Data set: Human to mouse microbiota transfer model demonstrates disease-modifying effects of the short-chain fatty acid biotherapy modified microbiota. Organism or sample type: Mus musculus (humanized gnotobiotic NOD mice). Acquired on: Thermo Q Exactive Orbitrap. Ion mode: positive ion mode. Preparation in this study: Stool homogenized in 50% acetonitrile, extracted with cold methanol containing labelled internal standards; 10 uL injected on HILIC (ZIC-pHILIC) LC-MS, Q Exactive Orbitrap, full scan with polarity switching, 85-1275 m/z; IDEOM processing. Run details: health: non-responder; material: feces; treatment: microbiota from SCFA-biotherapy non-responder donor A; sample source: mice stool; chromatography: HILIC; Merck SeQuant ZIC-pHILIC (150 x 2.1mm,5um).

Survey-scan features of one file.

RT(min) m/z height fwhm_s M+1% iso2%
5.93 428.155 1.2e6 44 - -
5.93 262.107 1.2e6 44 - -
5.94 302.123 1.3e6 76 - -
5.96 220.089 1.8e6 35 - -
5.96 378.118 1.5e6 45 - -
5.96 423.178 1.2e6 31 - -
5.96 301.177 1.0e6 62 - -
5.96 343.158 1.0e6 28 - -
5.96 257.114 1.0e6 72 - -
5.97 336.143 2.9e6 35 - -
5.97 273.123 1.4e6 19 - -
5.97 452.192 1.1e6 18 - -
5.99 252.087 2.4e6 81 - -
5.99 337.140 1.7e6 23 - -
5.99 251.103 1.6e6 23 - -
5.99 345.118 1.6e6 38 - -
5.99 381.166 1.3e6 15 - -
5.99 396.129 1.3e6 46 - -
5.99 276.123 1.1e6 77 - -
5.99 353.141 1.0e6 48 - -
5.99 359.229 1.0e6 13 - -
6.00 292.118 3.2e6 68 - -
6.00 229.155 2.9e6 80 - -
6.00 188.129 2.2e6 25 - -
6.00 237.124 2.1e6 23 - -
6.00 241.118 1.8e6 24 - -
6.00 324.108 1.4e6 27 - -
6.00 303.134 1.4e6 71 - -
6.00 356.170 1.3e6 34 - -
6.00 266.124 1.3e6 55 - -
6.00 264.087 1.3e6 77 - -
6.00 410.182 1.3e6 39 - -
6.00 313.140 1.2e6 51 - -
6.00 408.212 1.1e6 13 - -
6.00 199.061 1.1e6 34 - -
6.00 362.143 1.0e6 55 - -
6.00 649.950 1.0e6 76 - -
6.02 324.142 4.2e6 53 - -
6.02 266.102 3.6e6 98 - -
6.02 322.127 3.5e6 52 - -
6.02 241.070 3.3e6 107 - -
6.02 238.108 2.9e6 76 - -
6.02 308.112 2.7e6 76 - -
6.02 294.132 2.5e6 87 - -
6.02 309.144 2.3e6 29 - -
6.02 243.134 2.3e6 36 - -
6.02 255.134 2.1e6 71 - -
6.02 328.138 2.0e6 50 - -
6.02 338.160 1.9e6 34 - -
6.02 363.155 1.8e6 23 - -
6.02 295.129 1.8e6 55 - -
6.02 305.150 1.2e6 44 - -
6.02 235.108 1.1e6 71 - -
6.02 268.082 1.0e6 22 - -
6.02 254.114 1.0e6 36 - -
6.02 421.207 1.0e6 29 - -
6.02 367.101 1.0e6 36 - -
6.02 305.114 9.9e5 44 - -
6.04 342.154 4.4e6 76 - -
6.04 338.122 4.2e6 74 - -
6.04 267.134 3.7e6 43 - -
6.04 354.154 2.7e6 51 - -
6.04 397.113 2.7e6 62 - -
6.04 244.118 2.7e6 79 - -
6.04 300.143 2.3e6 28 - -
6.04 226.119 1.4e6 35 - -
6.04 325.139 1.3e6 22 - -
6.04 259.129 1.1e6 40 - -
6.04 468.186 1.1e6 56 - -
6.04 383.181 1.1e6 14 - -
6.04 215.139 1.0e6 44 - -
6.04 342.118 1.0e6 44 - -
6.05 310.128 5.1e6 83 - -
6.05 226.108 4.0e6 114 - -
6.05 268.118 3.5e6 73 - -
6.05 269.113 3.3e6 26 - -
6.05 282.133 3.0e6 69 - -
6.05 260.113 2.0e6 70 - -
6.05 288.142 2.0e6 77 - -
6.05 264.123 1.7e6 58 - -
6.05 190.108 1.6e6 68 - -
6.05 424.161 1.4e6 45 - -
6.05 206.083 1.4e6 20 - -
6.05 293.113 1.2e6 22 - -
6.05 302.160 1.1e6 74 - -
6.05 323.124 1.0e6 7 - -
6.05 304.188 1.0e6 23 - -
6.05 248.114 1.0e6 41 - -
6.05 250.119 9.9e5 37 - -
6.05 234.134 9.9e5 17 - -
6.07 174.113 3.4e6 55 - -
6.07 271.129 2.5e6 15 - -
6.07 224.092 2.3e6 80 - -
6.07 296.149 1.7e6 36 - -
6.07 396.165 1.7e6 45 - -
6.07 281.114 1.2e6 35 - -
6.07 372.165 1.2e6 25 - -
6.07 242.139 1.1e6 89 - -
6.07 313.111 9.8e5 33 - -
6.08 417.203 4.2e6 37 33 -
6.08 270.098 4.1e6 85 - -
6.08 326.159 3.7e6 68 - -
6.08 200.092 3.3e6 73 - -
6.08 130.086 2.6e6 64 - -
6.08 312.143 2.6e6 36 - -
6.08 304.139 2.0e6 37 - -
6.08 202.108 1.9e6 73 - -
6.08 307.128 1.9e6 5 - -
6.08 274.129 1.6e6 34 - -
6.08 286.141 1.4e6 34 - -
6.08 315.156 1.2e6 45 - -
6.08 374.143 1.1e6 68 - -
6.08 258.097 1.1e6 55 - -
6.08 344.133 1.1e6 70 - -
6.08 213.076 9.7e5 41 - -
6.08 214.118 9.7e5 67 - -
6.10 254.103 4.7e6 96 - -
6.10 225.124 4.3e6 39 - -
6.10 280.118 3.2e6 55 - -
6.10 284.112 2.7e6 82 - -
6.10 254.150 2.6e6 28 - -
6.10 263.103 2.2e6 79 - -
6.10 326.123 2.2e6 107 - -
6.10 262.129 2.0e6 15 - -
6.10 232.118 2.0e6 32 - -
6.10 262.165 1.8e6 32 - -
6.10 211.108 1.7e6 42 - -
6.10 356.134 1.6e6 47 - -
6.10 166.087 1.5e6 51 - -
6.10 271.106 1.4e6 17 - -
6.10 100.086 1.2e6 18 - -
6.10 271.025 1.2e6 5 - -
6.10 128.071 1.0e6 71 - -
6.11 294.097 3.9e6 51 - -
6.11 296.113 3.8e6 67 - -
6.11 298.128 2.6e6 57 - -
6.11 222.077 2.6e6 68 - -
6.11 151.097 2.5e6 64 - -
6.11 183.066 1.5e6 29 - -
6.11 154.087 1.5e6 66 - -
6.11 276.145 1.3e6 76 - -
6.11 410.145 1.3e6 77 - -
6.11 330.154 1.2e6 72 - -
6.13 214.108 3.3e6 94 - -
6.13 340.138 3.0e6 62 - -
6.13 216.123 2.4e6 51 - -
6.13 242.103 2.4e6 39 - -
6.13 252.123 2.4e6 56 - -
6.13 360.165 1.4e6 35 - -
6.13 271.042 1.1e6 7 - -
6.14 286.128 2.5e6 37 - -
6.14 271.058 2.3e6 45 - -
6.14 257.102 1.5e6 29 - -
6.14 253.118 1.4e6 22 - -
6.14 152.071 1.4e6 45 - -
6.14 192.069 1.4e6 37 - -
6.14 168.123 1.4e6 20 - -
6.14 246.134 1.2e6 68 - -
6.14 284.126 1.0e6 31 - -
6.16 140.071 2.0e6 66 - -
6.16 473.214 1.5e6 32 - -
6.16 276.087 1.3e6 66 - -
6.16 104.071 1.1e6 90 - -
6.16 333.144 1.0e6 5 - -
6.16 338.140 1.0e6 4 - -
6.17 257.082 3.3e6 54 - -
6.17 233.150 2.6e6 42 - -
6.17 283.142 2.5e6 46 - -
6.17 141.114 1.3e6 117 - -
6.17 203.092 1.1e6 44 - -
6.17 213.098 1.1e6 31 - -
6.20 174.077 2.7e6 57 - -
6.20 100.081 1.5e6 25 - -
6.20 229.118 1.4e6 82 - -
6.22 172.097 2.3e6 78 - -
6.22 111.044 1.6e6 80 - -
6.23 190.050 1.7e6 12 - -
6.23 180.066 1.6e6 75 - -
6.23 220.118 1.3e6 89 - -
6.23 100.068 1.1e6 14 - -
6.25 227.103 4.2e6 82 - -
6.25 186.077 3.6e6 88 - -
6.25 188.092 1.7e6 79 - -
6.26 198.077 2.0e6 70 - -
6.28 156.066 1.9e6 99 - -
6.29 158.082 3.9e6 89 - -
6.31 100.069 1.2e6 14 - -
6.34 100.064 1.6e6 5 - -
6.38 558.452 1.1e6 9 - -
6.44 100.087 1.3e6 8 - -
6.49 360.138 1.1e6 8 - -
6.49 216.087 1.0e6 90 - -
6.54 232.097 1.2e6 16 - -
6.55 281.092 3.6e6 48 - -
6.55 240.069 2.2e6 5 - -
6.55 210.077 1.9e6 16 - -
6.55 249.126 1.4e6 7 - -
6.57 195.123 4.1e6 6 - -
6.57 351.154 2.1e6 6 - -
6.57 239.055 1.3e6 7 - -
6.57 186.113 1.3e6 16 - -
6.57 271.033 1.3e6 6 - -
6.57 389.171 1.0e6 15 - -
6.57 271.139 1.0e6 7 - -
6.58 269.113 3.1e6 13 - -
6.58 239.139 3.0e6 10 - -
6.58 316.139 2.4e6 26 - -
6.58 188.129 2.3e6 6 - -
6.58 217.155 1.6e6 14 - -
6.58 197.093 1.2e6 63 - -
6.60 271.112 2.1e6 68 - -
6.60 355.187 1.7e6 10 - -
6.60 273.123 1.5e6 8 - -
6.60 100.082 1.3e6 7 - -
6.60 556.298 1.2e6 16 - -
6.61 170.081 1.7e6 101 - -
6.63 236.092 3.8e6 90 - -
6.64 225.076 3.5e6 64 - -
6.64 100.080 1.4e6 18 - -
6.64 124.076 1.1e6 52 - -
6.66 254.150 2.5e6 16 - -
6.66 271.106 2.2e6 17 - -
6.66 100.081 1.9e6 9 - -
6.66 271.121 9.9e5 11 - -
6.67 165.055 1.8e6 65 - -
6.67 207.066 1.5e6 35 - -
6.67 193.050 1.1e6 18 - -
6.69 238.071 4.9e6 16 - -
6.70 235.060 3.2e6 69 12 -
6.70 334.165 1.5e6 25 - -
6.70 100.087 1.2e6 9 - -
6.70 309.087 1.1e6 21 - -
6.70 325.139 1.0e6 12 - -
6.72 254.074 1.4e6 106 - -
6.73 309.038 3.9e6 66 15 -
6.73 271.051 2.4e6 18 - -
6.73 192.139 1.1e6 127 - -
6.75 370.150 4.0e6 28 - -
6.75 182.081 3.9e6 104 12 -
6.75 290.113 1.6e6 20 - -
6.75 199.108 1.4e6 58 - -
6.75 237.087 1.2e6 76 - -
6.76 134.081 1.5e6 78 - -
6.84 334.090 1.2e6 41 - -
6.86 130.159 1.3e6 63 - -
6.87 452.154 1.3e6 33 - -
6.90 295.081 1.1e6 41 - -
6.90 186.094 1.1e6 66 - -
6.90 100.069 1.1e6 26 - -
6.92 100.083 1.3e6 14 - -
6.95 100.066 1.2e6 17 - -
6.95 100.087 1.1e6 11 - -
7.07 218.093 1.4e6 51 - -
7.24 452.322 1.6e6 81 - -
7.32 276.196 2.0e6 45 - -
7.35 245.186 1.3e6 25 - -
7.41 427.267 1.1e6 20 - -
7.47 382.121 1.1e6 10 - -
7.52 144.982 2.9e6 15 - -
7.52 146.981 1.3e6 11 - -
7.52 395.161 1.1e6 17 - -
7.52 256.069 1.1e6 16 - -
7.52 195.123 1.0e6 15 - -
7.53 281.092 4.5e6 15 - -
7.53 597.365 2.1e6 9 27 -
7.53 533.328 1.9e6 8 37 -
7.55 428.265 1.5e6 11 - -
7.55 586.341 1.5e6 5 48 -
7.55 453.846 1.5e6 9 - -
7.55 495.130 1.2e6 5 - -
7.56 243.087 4.1e6 9 - -
7.56 231.171 3.1e6 7 - -
7.56 596.354 2.3e6 9 - -
7.56 524.372 1.4e6 11 - -
7.56 623.282 1.3e6 5 - -
7.56 593.334 1.2e6 5 - -
7.56 696.398 1.1e6 4 - -
7.56 512.205 1.0e6 5 - -
7.56 522.356 1.0e6 11 - -
7.58 387.250 5.0e6 11 19 -
7.58 362.254 2.3e6 8 - -
7.58 701.493 1.9e6 10 - -
7.58 424.307 1.5e6 10 - -
7.58 621.314 1.5e6 10 - -
7.58 293.212 1.2e6 5 - -
7.59 391.208 1.9e6 9 - -
7.59 309.206 1.6e6 9 - -
7.59 217.155 1.5e6 10 - -
7.59 332.114 1.2e6 12 - -
7.59 254.150 1.2e6 7 - -
7.61 338.123 3.5e6 7 - -
7.61 351.155 3.5e6 12 - -
7.61 556.299 3.2e6 11 - -
7.61 376.136 1.7e6 10 - -
7.61 520.340 1.4e6 6 - -
7.61 329.151 1.1e6 4 - -
7.62 352.138 4.8e6 10 - -
7.62 496.341 4.0e6 13 30 -
7.62 279.134 3.9e6 30 - -
7.62 473.215 2.4e6 5 - -
7.62 271.058 2.4e6 6 - -
7.62 380.171 2.0e6 6 - -
7.62 378.119 1.9e6 13 - -
7.62 238.129 1.8e6 6 - -
7.62 506.167 1.4e6 5 - -
7.62 434.182 1.4e6 8 - -
7.62 362.144 1.3e6 9 - -
7.62 318.098 1.1e6 5 - -
7.62 448.161 1.1e6 7 - -
7.64 323.124 4.2e6 7 - -
7.64 340.138 3.9e6 38 - -
7.64 322.144 3.3e6 6 - -
7.64 338.160 3.3e6 5 - -
7.64 308.112 3.2e6 43 - -
7.64 302.306 3.2e6 6 - -
7.64 368.171 3.1e6 7 - -
7.64 350.123 2.9e6 13 - -
7.64 450.178 2.9e6 8 - -
7.64 287.140 2.2e6 5 - -
7.64 396.166 2.2e6 12 - -
7.64 666.880 1.9e6 9 86 -
7.64 320.113 1.9e6 20 - -
7.64 356.171 1.8e6 9 - -
7.64 305.150 1.8e6 7 - -
7.64 466.172 1.8e6 13 - -
7.64 337.140 1.7e6 34 - -
7.64 277.119 1.6e6 8 - -
7.64 403.187 1.6e6 6 - -
7.64 291.134 1.6e6 5 - -
7.64 339.192 1.6e6 5 - -
7.64 377.171 1.5e6 5 - -
7.64 378.202 1.5e6 11 - -
7.64 410.181 1.4e6 23 - -
7.64 349.176 1.4e6 16 - -
7.64 341.150 1.3e6 8 - -
7.64 346.128 1.2e6 10 - -
7.64 279.171 1.1e6 6 - -
7.65 196.134 4.9e6 5 - -
7.65 288.290 4.6e6 12 - -
7.65 595.350 4.4e6 13 - -
7.65 326.270 4.0e6 7 - -
7.65 300.144 4.0e6 58 - -
7.65 362.124 3.9e6 33 - -
7.65 337.176 3.8e6 8 - -
7.65 254.139 3.8e6 15 - -
7.65 154.087 3.7e6 5 - -
7.65 280.118 3.7e6 14 - -
7.65 359.230 3.6e6 6 - -
7.65 336.254 3.5e6 5 - -
7.65 336.144 3.4e6 9 - -
7.65 306.134 3.3e6 18 - -
7.65 402.286 3.2e6 4 - -
7.65 264.123 3.1e6 11 - -
7.65 364.138 3.1e6 14 - -
7.65 379.150 3.0e6 9 - -
7.65 408.166 2.9e6 9 39 -
7.65 368.132 2.9e6 32 - -
7.65 333.145 2.8e6 8 - -
7.65 416.337 2.8e6 5 - -
7.65 426.263 2.7e6 5 - -
7.65 384.164 2.7e6 7 - -
7.65 452.313 2.6e6 7 - -
7.65 276.123 2.6e6 27 - -
7.65 288.123 2.4e6 5 - -
7.65 268.130 2.4e6 6 - -
7.65 444.297 2.4e6 5 - -
7.65 330.154 2.4e6 15 - -
7.65 127.050 2.4e6 7 - -
7.65 266.124 2.3e6 6 - -
7.65 388.161 2.2e6 10 - -
7.65 466.291 2.2e6 5 - -
7.65 332.198 2.2e6 5 - -
7.65 208.134 2.1e6 5 - -
7.65 378.152 2.1e6 9 - -
7.65 348.144 2.0e6 12 - -
7.65 301.119 2.0e6 9 - -
7.65 355.186 2.0e6 13 - -
7.65 334.129 1.9e6 13 - -
7.65 350.208 1.9e6 5 - -
7.65 242.139 1.8e6 10 - -
7.65 316.119 1.8e6 28 - -
7.65 361.175 1.8e6 8 - -
7.65 400.270 1.8e6 5 - -
7.65 317.151 1.8e6 5 - -
7.65 293.150 1.7e6 11 - -
7.65 267.113 1.7e6 5 - -
7.65 449.193 1.7e6 13 - -
7.65 298.096 1.7e6 5 - -
7.65 365.171 1.7e6 19 - -
7.65 436.271 1.6e6 7 - -
7.65 639.324 1.6e6 11 - -
7.65 310.165 1.6e6 7 - -
7.65 257.150 1.6e6 46 - -
7.65 307.166 1.6e6 14 - -
7.65 319.166 1.5e6 7 - -
7.65 416.190 1.5e6 9 - -
7.65 379.102 1.5e6 16 - -
7.65 267.171 1.5e6 5 - -
7.65 256.155 1.5e6 6 - -
7.65 345.145 1.5e6 10 - -
